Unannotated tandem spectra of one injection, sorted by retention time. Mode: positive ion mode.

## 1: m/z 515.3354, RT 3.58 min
{"peaks": {"515.3392": 10000,"455.3105": 1772,"471.3411": 1578,"471.3639": 1353,"453.3360": 947,"237.0858": 640,"417.2608": 363,"323.2288": 320,"175.0363": 314,"237.0764": 274,"231.1090": 271,"231.0993": 180}}

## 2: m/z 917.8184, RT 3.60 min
{"peaks": {"917.8297": 10000,"617.4981": 608,"59.0635": 592,"618.5243": 575,"604.5534": 519,"602.5192": 288,"184.0740": 273,"620.5587": 267,"603.5406": 239,"657.5119": 206,"900.5444": 161,"899.6663": 121,"644.5441": 102,"618.5654": 100,"617.5519": 100,"59.0813": 82,"900.7815": 80,"899.4991": 80,"882.7693": 80,"790.6144": 75,"619.5558": 67}}

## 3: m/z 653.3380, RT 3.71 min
{"peaks": {"597.2230": 10000,"369.1849": 5895,"653.3399": 4673,"541.1630": 4127,"447.1725": 2013,"409.0639": 1121,"329.0988": 913}}

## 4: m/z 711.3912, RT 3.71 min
{"peaks": {"711.3887": 10000,"59.0637": 1238,"651.0932": 422,"427.0091": 328,"615.1981": 246,"653.3359": 220,"605.3310": 195,"517.3444": 181,"447.1649": 168,"709.0966": 159,"369.1798": 114,"323.2517": 107,"651.3651": 101,"219.1747": 88,"369.1929": 64}}

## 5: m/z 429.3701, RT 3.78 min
{"peaks": {"429.3705": 10000,"195.0350": 5845,"371.0560": 5825,"165.0898": 2839,"157.0016": 2332,"235.0679": 1515,"411.0985": 1415,"387.2332": 1373,"193.0167": 1293,"328.9958": 949,"327.0822": 947,"116.9688": 692,"205.1240": 500,"184.0687": 473,"369.0630": 335,"369.1497": 335,"59.0649": 268,"184.0811": 237}}

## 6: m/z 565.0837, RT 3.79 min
{"peaks": {"371.0550": 10000,"195.0358": 2908,"329.0083": 1433,"565.0844": 822,"310.9966": 637}}

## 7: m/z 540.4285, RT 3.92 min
{"peaks": {"540.4334": 10000,"340.3229": 2468,"445.3889": 807,"476.8460": 626,"195.0356": 445,"538.7139": 444,"389.3418": 189,"85.1079": 176,"266.1595": 156}}

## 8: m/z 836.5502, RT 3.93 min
{"peaks": {"836.5462": 10000,"777.4696": 1892,"653.4802": 1241,"184.0737": 555,"777.5185": 104,"357.0705": 79}}

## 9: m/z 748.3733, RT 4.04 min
{"peaks": {"748.3737": 10000,"542.2068": 1343,"294.0896": 348,"378.1832": 348,"478.2408": 239,"322.1194": 220,"486.1444": 202,"184.0736": 181,"746.0103": 180,"238.0264": 176,"353.1880": 151,"448.2308": 147,"284.0656": 117,"496.1775": 100,"135.0217": 79,"496.2497": 72,"83.0512": 63}}

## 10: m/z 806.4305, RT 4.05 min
{"peaks": {"806.4269": 10000,"748.3831": 1112,"614.1835": 1035,"612.1788": 761,"748.3623": 676,"59.0669": 578,"746.3220": 525,"184.0726": 410,"748.4095": 301,"788.5155": 185,"415.2772": 78,"542.2012": 51}}

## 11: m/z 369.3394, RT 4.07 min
{"peaks": {"369.3410": 10000,"85.0675": 2646,"339.3268": 2534,"309.1518": 1290,"215.1767": 1077,"291.0403": 939,"135.1168": 640,"85.0906": 508,"350.9925": 344,"161.1446": 233,"121.1007": 202}}

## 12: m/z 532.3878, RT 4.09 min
{"peaks": {"532.3923": 10000,"313.2752": 9590,"259.1644": 5757,"325.3155": 5278,"497.3878": 3625,"195.0358": 3027,"514.4219": 2949,"449.2013": 2756,"259.1470": 2617,"313.2964": 1726,"413.3260": 1102,"125.0954": 727,"107.0878": 673,"403.2073": 652,"227.1248": 490}}

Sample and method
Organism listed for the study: Homo sapiens/Rattus norvegicus
Method: QTOF positive mode
Dataset: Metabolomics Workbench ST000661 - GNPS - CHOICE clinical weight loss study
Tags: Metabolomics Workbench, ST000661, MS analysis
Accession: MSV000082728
